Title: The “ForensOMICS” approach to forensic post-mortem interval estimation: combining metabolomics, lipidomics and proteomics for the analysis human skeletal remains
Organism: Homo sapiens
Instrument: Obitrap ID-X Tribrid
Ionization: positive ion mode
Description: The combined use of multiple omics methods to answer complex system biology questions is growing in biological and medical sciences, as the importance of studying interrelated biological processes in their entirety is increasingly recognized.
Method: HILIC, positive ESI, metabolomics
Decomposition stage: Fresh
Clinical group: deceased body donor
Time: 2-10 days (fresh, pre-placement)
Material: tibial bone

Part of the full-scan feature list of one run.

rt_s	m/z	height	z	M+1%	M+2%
101	431.351	7.8e4	-	-	-
101	727.613	6.6e4	-	-	-
102	858.647	3.7e5	-	-	-
102	786.590	3.1e5	-	-	-
102	539.521	1.0e5	-	-	-
102	270.278	2.7e5	-	-	-
102	149.023	1.8e5	-	-	-
102	191.142	1.8e5	-	-	-
102	963.699	1.7e5	-	-	-
102	470.389	1.6e5	-	-	-
103	561.486	1.7e5	-	-	-
103	355.281	4.0e5	-	-	-
103	463.398	3.9e5	-	-	-
103	675.674	3.8e5	-	-	-
103	643.406	3.8e5	-	-	-
103	830.654	3.8e5	-	-	-
103	591.459	3.8e5	-	-	-
103	538.518	3.7e5	-	-	-
103	691.463	3.6e5	-	-	-
103	835.582	3.6e5	2	75	-
103	687.430	3.6e5	-	-	-
103	492.460	3.5e5	-	-	-
103	990.726	3.5e5	1	95	-
103	189.111	3.5e5	-	-	-
103	631.451	3.4e5	-	-	-
103	281.247	3.4e5	-	-	-
103	557.913	3.3e5	-	-	-
103	731.457	3.3e5	-	-	-
103	305.267	3.3e5	-	-	-
103	624.481	3.2e5	-	-	-
103	496.383	3.1e5	-	-	-
103	742.565	3.1e5	-	-	-
103	299.257	3.1e5	-	-	-
103	698.540	3.0e5	-	-	-
103	448.435	2.9e5	-	-	-
103	444.379	2.9e5	-	-	-
103	354.284	2.9e5	-	-	-
103	305.246	2.8e5	-	-	-
103	280.234	2.8e5	-	-	-
103	512.377	2.8e5	-	-	-
103	369.124	2.7e5	-	-	-
103	118.086	2.7e5	-	-	-
103	846.646	2.6e5	-	-	-
103	326.304	2.6e5	-	-	-
103	753.970	2.6e5	-	-	-
103	564.357	2.5e5	-	-	-
103	858.099	2.4e5	-	-	-
103	478.445	2.4e5	-	-	-
103	559.470	2.3e5	-	-	-
103	383.313	2.3e5	-	-	-
103	406.389	2.3e5	-	-	-
103	522.435	2.2e5	-	-	-
103	608.487	2.2e5	-	-	-
103	799.554	2.2e5	-	-	-
103	412.389	2.2e5	-	-	-
103	821.566	1.9e5	-	-	-
103	504.383	1.9e5	-	-	-
103	167.078	1.8e5	-	-	-
103	505.457	1.6e5	-	-	-
103	598.449	1.6e5	-	-	-
103	610.500	1.6e5	-	-	-
104	624.539	4.0e5	-	-	-
104	471.365	3.9e5	-	-	-
104	946.700	3.9e5	1	53	-
104	457.349	3.7e5	-	-	-
104	874.641	3.7e5	-	-	-
104	452.357	3.6e5	-	-	-
104	768.536	3.4e5	2	107	-
104	918.668	3.4e5	1	83	-
104	425.364	3.4e5	-	-	-
104	777.540	3.1e5	2	78	-
104	802.622	2.8e5	-	-	-
104	814.071	2.7e5	-	-	-
104	595.491	2.5e5	-	-	-
104	604.403	2.4e5	-	-	-
104	709.442	2.1e5	2	109	-
104	349.182	1.6e5	-	-	-
104	544.422	1.5e5	-	-	-
104	579.495	1.4e5	-	-	-
105	593.475	2.0e5	-	-	-
105	327.007	2.0e5	-	-	-
105	654.450	1.8e5	-	-	-
105	421.351	2.3e5	-	-	-
105	370.295	1.3e5	-	-	-
105	320.286	1.3e5	-	-	-
105	395.211	1.3e5	-	-	-
106	322.294	9.7e4	-	-	-
106	307.247	3.6e5	-	-	-
106	277.127	2.3e5	-	-	-
106	356.279	1.9e5	-	-	-
106	440.384	1.3e5	-	-	-
107	864.523	3.9e5	1	55	-
107	383.268	3.9e5	-	-	-
107	321.241	3.9e5	-	-	-
107	584.435	3.6e5	-	-	-
107	628.382	3.4e5	-	-	-
107	777.568	3.3e5	-	-	-
107	821.595	3.2e5	-	-	-
107	488.358	2.9e5	-	-	-
107	540.409	2.6e5	-	-	-
107	329.246	2.5e5	-	-	-
107	531.385	2.3e5	-	-	-
107	546.399	2.2e5	1	49	-
107	584.356	2.0e5	-	-	-
107	909.646	2.0e5	-	-	-
107	732.508	2.0e5	-	-	-
107	407.336	1.9e5	-	-	-
107	674.483	1.5e5	-	-	-
107	308.279	1.5e5	-	-	-
107	502.373	1.5e5	-	-	-
107	776.533	1.2e5	-	-	-
107	879.609	1.0e5	-	-	-
107	473.344	1.0e5	-	-	-
107	345.242	2.9e5	-	-	-
107	284.188	2.3e5	-	-	-
107	203.091	1.8e5	-	-	-
107	318.299	1.2e5	-	-	-
107	341.231	1.2e5	-	-	-
108	996.601	3.7e5	1	66	-
108	672.489	2.2e5	-	-	-
108	410.347	1.3e5	-	-	-
109	319.226	3.9e5	-	-	-
109	952.575	3.9e5	-	-	-
109	444.332	2.6e5	-	-	-
109	370.258	2.5e5	-	-	-
109	100.523	2.4e5	-	-	-
109	628.461	2.4e5	-	-	-
109	100.521	2.2e5	-	-	-
109	354.263	2.0e5	-	-	-
109	105.415	2.0e5	-	-	-
109	733.010	1.7e5	-	-	-
109	489.359	1.3e5	-	-	-
109	105.524	1.3e5	-	-	-
109	105.526	1.2e5	-	-	-
109	100.634	1.2e5	-	-	-
109	100.632	1.2e5	-	-	-
109	541.417	1.1e5	-	-	-
109	532.384	3.5e5	-	-	-
109	760.576	3.5e5	1	54	-
109	804.602	3.4e5	-	-	-
109	620.436	3.0e5	-	-	-
109	195.137	2.9e5	-	-	-
109	328.284	2.8e5	-	-	-
109	551.344	2.6e5	-	-	-
109	358.294	2.6e5	-	-	-
109	634.450	2.4e5	-	-	-
109	105.412	2.4e5	-	-	-
109	678.477	2.3e5	-	-	-
109	110.304	2.3e5	-	-	-
109	716.513	2.0e5	-	-	-
109	392.316	2.0e5	-	-	-
109	340.284	2.0e5	-	-	-
109	110.307	2.0e5	-	-	-
109	590.425	1.8e5	-	-	-
109	115.196	1.8e5	-	-	-
109	812.561	1.7e5	-	-	-
109	115.198	1.5e5	-	-	-
109	102.298	1.3e5	-	-	-
109	722.504	1.3e5	-	-	-
109	115.308	1.1e5	-	-	-
109	102.300	1.1e5	-	-	-
110	595.369	2.9e5	2	104	-
110	573.356	2.8e5	2	80	-
110	552.348	1.9e5	-	-	-
110	217.162	1.6e5	-	-	-
110	382.295	1.2e5	-	-	-
110	341.210	1.1e5	-	-	-
110	325.215	3.4e5	-	-	-
110	656.452	3.1e5	-	-	-
110	607.456	3.0e5	-	-	-
110	568.346	2.6e5	-	-	-
110	497.878	2.4e5	-	-	-
110	848.626	2.1e5	-	-	-
110	684.430	2.1e5	-	-	-
110	120.088	1.6e5	-	-	-
110	120.090	1.4e5	-	-	-
110	120.200	1.2e5	-	-	-
110	125.091	8.9e4	-	-	-
111	477.357	3.6e5	-	-	-
111	293.195	3.0e5	-	-	-
111	343.226	2.1e5	-	-	-
111	617.383	3.5e5	-	-	-
111	673.493	3.1e5	2	70	-
111	776.570	2.8e5	-	-	-
111	312.252	2.6e5	-	-	-
111	338.268	2.1e5	-	-	-
111	363.253	1.6e5	-	-	-
112	936.565	3.8e5	1	58	-
112	980.591	3.6e5	-	-	-
112	416.267	1.7e5	-	-	-
112	124.980	1.4e5	-	-	-
113	673.425	3.9e5	-	-	-
113	363.219	3.2e5	-	-	-
113	687.440	3.0e5	-	-	-
113	820.597	1.5e5	-	-	-
113	543.840	3.9e5	-	-	-
113	337.236	3.5e5	-	-	-
113	639.897	2.2e5	-	-	-
114	460.293	2.9e5	-	-	-
114	570.913	2.8e5	-	-	-
